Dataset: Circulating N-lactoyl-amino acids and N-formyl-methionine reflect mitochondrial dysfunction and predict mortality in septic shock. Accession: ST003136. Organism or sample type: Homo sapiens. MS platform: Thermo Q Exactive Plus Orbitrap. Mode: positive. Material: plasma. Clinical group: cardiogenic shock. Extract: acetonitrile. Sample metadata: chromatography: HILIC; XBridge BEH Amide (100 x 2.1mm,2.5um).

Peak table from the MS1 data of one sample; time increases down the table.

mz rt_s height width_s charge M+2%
90.091 86 1.1e6 6 - -
72.081 86 5.8e5 5 - -
147.005 87 1.0e6 3 - -
299.258 87 6.1e5 3 - -
279.159 87 5.8e5 5 - -
115.075 87 4.7e5 5 - -
228.196 87 3.5e5 5 - -
138.055 87 3.5e5 6 - -
149.060 87 3.3e5 7 - -
128.071 87 2.9e5 7 - -
141.091 87 2.8e5 5 - -
181.122 87 2.0e5 7 - -
253.216 87 1.4e5 8 - -
205.086 87 1.2e5 8 - -
93.021 87 9.0e4 8 - -
283.108 88 1.1e6 5 - -
285.124 88 8.3e5 5 - -
172.133 88 8.2e5 5 - -
284.116 88 7.7e5 5 - -
180.102 88 7.1e5 5 - -
410.082 88 6.0e5 5 - -
299.139 88 5.8e5 3 - -
142.123 88 5.6e5 5 - -
232.064 88 5.4e5 6 - -
416.072 88 4.3e5 5 - -
577.482 88 4.2e5 5 - -
245.092 88 4.1e5 3 - -
191.164 88 4.0e5 5 - -
130.086 88 4.0e5 7 - -
161.096 88 3.7e5 3 - -
198.128 88 3.0e5 5 - -
155.107 88 3.0e5 6 - -
183.102 88 2.5e5 5 - -
98.983 88 1.9e5 8 - -
128.107 88 1.8e5 5 - -
209.154 88 1.4e5 8 - -
157.086 88 9.7e4 7 - -
790.574 89 1.0e6 5 1 -
149.117 89 9.4e5 6 - -
830.568 89 9.3e5 5 1 -
92.732 89 9.1e5 5 - -
363.217 89 8.7e5 6 - -
89.616 89 8.1e5 6 - -
822.635 89 6.8e5 8 1 -
148.000 89 4.8e5 5 - -
860.618 89 3.1e5 5 - -
325.249 89 2.7e5 7 - -
764.558 89 2.6e5 6 - -
840.623 89 2.5e5 9 - -
824.613 89 2.2e5 12 - -
88.288 89 1.9e5 5 - -
155.143 89 1.9e5 5 - -
330.264 89 1.6e5 5 - -
89.952 90 8.4e5 6 - -
87.509 90 5.4e5 3 - -
822.598 90 5.2e5 6 - -
748.527 90 4.9e5 8 1 -
776.559 90 4.1e5 6 1 -
195.639 90 3.1e5 7 - -
778.538 90 2.6e5 8 1 -
850.666 90 2.3e5 9 - -
90.175 90 1.9e5 5 - -
122.096 90 1.9e5 5 - -
87.286 91 1.0e6 7 - -
750.543 91 6.0e5 10 1 -
790.538 91 4.0e5 6 - -
221.128 91 1.9e5 7 - -
86.949 92 1.1e6 5 - -
742.575 92 9.9e5 7 1 -
125.000 92 9.6e5 6 - -
754.539 92 8.0e5 6 1 -
792.552 92 7.1e5 10 - -
84.060 92 6.7e5 6 - -
793.556 92 6.1e5 7 1 -
772.620 92 5.2e5 10 1 -
87.060 92 5.0e5 5 - -
184.068 92 4.7e5 9 - -
778.574 92 3.6e5 10 - -
752.558 92 2.7e5 13 - -
824.650 92 2.3e5 10 - -
189.890 92 2.3e5 7 - -
84.730 94 1.1e6 5 - -
87.622 94 6.9e5 8 - -
98.984 94 6.3e5 16 - -
354.072 94 6.2e5 5 - -
81.393 94 5.9e5 6 - -
189.639 94 5.4e5 7 - -
130.065 94 4.9e5 7 - -
718.573 94 3.1e5 7 - -
800.613 94 3.1e5 7 - -
86.096 94 2.9e5 10 - -
90.289 94 2.7e5 7 - -
81.504 94 2.5e5 5 - -
724.527 94 2.2e5 9 - -
84.842 94 1.7e5 9 - -
754.570 94 1.3e5 7 - -
90.400 94 1.2e5 6 - -
706.538 95 9.2e5 7 1 -
746.605 95 8.6e5 10 1 -
742.537 95 6.5e5 8 1 -
